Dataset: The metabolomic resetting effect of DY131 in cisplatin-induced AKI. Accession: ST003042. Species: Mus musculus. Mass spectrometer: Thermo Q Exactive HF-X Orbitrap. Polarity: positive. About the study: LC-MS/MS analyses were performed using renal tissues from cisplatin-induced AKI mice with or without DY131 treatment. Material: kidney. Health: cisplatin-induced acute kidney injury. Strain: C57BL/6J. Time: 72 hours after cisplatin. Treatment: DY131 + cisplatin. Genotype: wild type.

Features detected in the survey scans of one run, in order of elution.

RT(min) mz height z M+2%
0.58 403.2 2.7e5 - -
0.58 492.5 2.4e5 - -
0.58 439.4 2.1e5 - -
0.58 421.3 2.0e5 - -
0.58 142.1 1.4e5 - -
0.58 250.1 1.2e5 - -
0.58 846.7 1.1e5 - -
0.58 173.1 9.5e4 - -
0.58 158.1 9.1e4 - -
0.58 205.0 9.0e4 - -
0.60 163.9 3.0e5 - -
0.60 165.9 2.8e5 - -
0.60 156.1 2.1e5 - -
0.60 160.1 1.4e5 - -
0.61 95.1 2.6e5 - -
0.61 105.1 2.3e5 - -
0.61 131.1 1.7e5 - -
0.63 599.5 3.7e5 - -
0.63 858.6 3.3e5 - -
0.63 172.1 2.4e5 - -
0.63 109.1 1.8e5 - -
0.64 74.1 2.4e5 - -
0.64 196.1 1.8e5 - -
0.64 627.5 1.8e5 - -
0.66 752.6 3.9e5 - -
0.66 84.1 1.0e5 - -
0.67 140.1 2.9e5 - -
0.69 625.5 1.9e5 - -
0.70 153.1 9.5e4 - -
0.73 867.5 1.7e5 - -
0.73 172.1 1.5e5 - -
0.73 217.2 7.6e4 - -
0.75 274.3 1.7e5 - -
0.75 391.3 1.6e5 - -
0.76 361.3 2.8e5 - -
0.76 91.0 7.0e4 - -
0.79 196.1 2.8e5 - -
0.79 189.1 2.2e5 - -
0.79 137.1 2.1e5 - -
0.79 191.1 2.0e5 - -
0.79 139.1 1.4e5 - -
0.79 207.1 7.4e4 - -
0.80 95.1 3.2e5 - -
0.80 140.1 3.0e5 - -
0.80 680.5 1.7e5 - -
0.80 698.6 1.5e5 - -
0.82 102.1 3.7e5 - -
0.82 148.0 2.6e5 - -
0.82 518.5 1.1e5 - -
0.82 146.1 1.1e5 - -
0.82 127.1 7.9e4 - -
0.83 212.2 2.5e5 - -
0.85 325.2 3.3e5 - -
0.85 116.1 2.0e5 - -
0.85 129.1 1.1e5 - -
0.85 141.1 5.6e4 - -
0.87 233.1 2.2e5 - -
0.87 158.1 2.0e5 - -
0.87 157.1 7.4e4 - -
0.88 142.1 8.5e4 - -
0.90 85.1 1.2e5 - -
0.90 206.1 8.1e4 - -
0.93 81.0 2.6e5 - -
0.93 112.1 1.8e5 - -
0.93 358.4 1.2e5 - -
0.93 149.1 8.4e4 - -
0.94 295.1 4.1e5 - -
0.94 74.1 2.0e5 - -
0.94 246.1 2.0e5 - -
0.94 879.6 1.5e5 - -
0.94 143.1 1.3e5 - -
0.94 138.1 1.2e5 - -
0.94 181.0 1.0e5 - -
0.96 208.2 2.7e5 - -
0.97 89.1 3.3e5 - -
0.97 282.3 2.3e5 - -
0.97 300.3 2.1e5 - -
0.97 219.1 1.5e5 - -
0.99 246.2 4.0e5 - -
0.99 878.6 3.2e5 - -
1.00 95.1 2.2e5 - -
1.02 603.5 3.4e5 - -
1.03 280.3 2.5e5 - -
1.03 99.1 2.3e5 - -
1.03 169.1 2.2e5 - -
1.03 880.6 1.7e5 - -
1.08 140.1 2.6e5 - -
1.09 733.6 3.0e5 - -
1.12 476.3 1.5e5 - -
1.14 752.6 4.1e5 - -
1.15 245.1 1.3e5 - -
1.15 100.1 1.1e5 - -
1.15 137.0 5.5e4 - -
1.17 86.1 3.6e5 - -
1.20 327.2 7.6e4 - -
1.21 97.0 4.1e5 - -
1.23 152.1 7.1e4 - -
1.24 779.6 2.5e5 - -
1.24 153.1 2.4e5 - -
1.24 88.1 1.7e5 - -
